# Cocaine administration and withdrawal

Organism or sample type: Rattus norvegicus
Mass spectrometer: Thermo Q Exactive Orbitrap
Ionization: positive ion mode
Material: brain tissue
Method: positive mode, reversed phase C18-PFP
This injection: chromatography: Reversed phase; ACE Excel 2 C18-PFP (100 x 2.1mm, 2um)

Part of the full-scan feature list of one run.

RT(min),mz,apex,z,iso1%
5.21,249.2,3.9e4,-,-
5.22,281.2,7.0e4,-,-
5.22,298.1,6.8e4,-,-
5.22,203.1,3.7e4,-,-
5.22,303.2,3.2e4,-,-
5.22,219.2,3.1e4,-,-
5.22,598.0,3.0e4,-,-
5.22,618.1,3.0e4,-,-
5.23,590.1,3.9e4,-,-
5.23,365.2,3.4e4,-,-
5.23,591.0,3.1e4,-,-
5.23,314.1,8.6e4,-,-
5.23,360.2,5.0e4,-,-
5.23,319.3,4.1e4,-,-
5.24,332.1,1.2e5,-,-
5.24,337.3,5.2e4,-,-
5.24,285.1,4.5e4,-,-
5.24,88.2,3.6e4,-,-
5.24,423.2,2.9e4,-,-
5.25,737.6,3.8e4,-,-
5.25,903.7,3.7e4,-,-
5.25,289.1,1.3e5,-,-
5.26,463.3,8.8e4,-,-
5.26,420.0,8.7e4,1,32
5.26,445.4,8.5e4,-,-
5.26,329.2,6.5e4,-,-
5.26,450.1,6.4e4,-,-
5.26,429.3,5.2e4,-,-
5.26,451.1,5.0e4,-,-
5.26,446.4,4.5e4,-,-
5.26,422.2,3.9e4,-,-
5.26,425.2,3.7e4,-,-
5.26,392.4,3.6e4,-,-
5.26,492.2,3.5e4,-,-
5.26,465.3,3.4e4,-,-
5.26,367.3,3.4e4,-,-
5.26,476.3,3.2e4,-,-
5.26,646.3,3.1e4,-,-
5.26,479.3,3.1e4,-,-
5.26,478.1,3.0e4,-,-
